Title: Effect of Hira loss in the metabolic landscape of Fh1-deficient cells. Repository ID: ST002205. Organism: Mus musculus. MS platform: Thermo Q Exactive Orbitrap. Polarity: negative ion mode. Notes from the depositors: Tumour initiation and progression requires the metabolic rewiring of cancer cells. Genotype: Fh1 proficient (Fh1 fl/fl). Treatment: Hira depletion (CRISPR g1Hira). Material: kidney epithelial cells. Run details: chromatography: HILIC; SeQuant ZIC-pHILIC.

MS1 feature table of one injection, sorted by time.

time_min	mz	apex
7.84	184.086	3.5e5
7.84	250.977	3.3e5
7.84	133.015	2.8e5
7.84	133.047	2.5e5
7.84	158.046	2.2e5
7.84	305.977	1.9e5
7.84	199.971	1.5e5
7.84	409.987	1.5e5
7.84	411.984	1.2e5
7.84	108.920	1.0e5
7.84	106.923	1.0e5
7.84	252.974	9.9e4
7.84	329.483	9.4e4
7.86	165.009	7.8e5
7.86	70.946	6.8e5
7.86	169.029	6.1e5
7.86	89.970	4.8e5
7.86	144.970	3.3e5
7.86	172.062	3.2e5
7.86	164.012	3.2e5
7.86	129.028	3.0e5
7.86	129.029	2.8e5
7.86	123.950	1.9e5
7.86	166.009	1.4e5
7.86	103.017	1.2e5
7.86	105.017	1.2e5
7.86	307.167	1.1e5
7.86	133.059	1.0e5
7.86	176.057	1.0e5
7.87	178.051	4.9e5
7.87	106.023	2.5e5
7.87	286.881	1.8e5
7.87	74.940	1.8e5
7.87	199.020	1.5e5
7.87	199.954	9.8e4
7.89	197.093	7.1e5
7.89	133.056	2.2e5
7.89	96.973	2.1e5
7.89	170.046	1.2e5
7.89	148.034	9.8e4
7.89	182.046	8.8e4
7.91	115.004	7.8e5
7.91	215.010	2.6e5
7.91	171.026	2.0e5
7.91	167.046	1.7e5
7.91	99.970	1.5e5
7.91	190.072	1.4e5
7.91	139.093	9.2e4
7.91	253.942	9.0e4
7.91	103.004	8.6e4
7.93	132.030	4.2e5
7.93	112.986	3.2e5
7.93	144.030	2.8e5
7.93	167.006	2.7e5
7.93	346.892	1.8e5
7.93	121.033	1.3e5
7.93	168.030	1.3e5
7.93	134.049	1.2e5
7.93	185.059	1.1e5
7.93	236.929	9.1e4
7.95	92.928	1.1e6
7.95	129.020	7.0e5
7.95	218.104	3.9e5
7.95	181.062	3.2e5
7.95	159.086	2.7e5
7.95	172.098	1.4e5
7.95	292.073	1.2e5
7.95	121.040	9.8e4
7.97	232.925	1.1e6
7.97	288.910	9.9e5
7.97	144.067	9.6e5
7.97	312.909	9.6e5
7.97	284.050	8.9e5
7.97	174.947	8.5e5
7.97	132.947	7.4e5
7.97	175.073	7.3e5
7.97	145.051	5.7e5
7.97	170.083	4.9e5
7.97	196.075	4.9e5
7.97	164.039	4.2e5
7.97	287.912	4.0e5
7.97	304.017	3.9e5
7.97	332.916	3.9e5
7.97	336.899	3.6e5
7.97	311.913	3.1e5
7.97	185.082	3.0e5
7.97	306.014	2.6e5
7.97	198.078	2.5e5
7.97	331.919	2.4e5
7.97	214.049	2.3e5
7.97	170.102	2.2e5
7.97	139.985	2.0e5
7.97	329.923	1.9e5
7.97	202.084	1.8e5
7.97	241.095	1.8e5
7.97	288.121	1.7e5
7.97	154.948	1.7e5
7.97	376.119	1.5e5
7.97	112.041	1.5e5
7.97	160.028	1.4e5
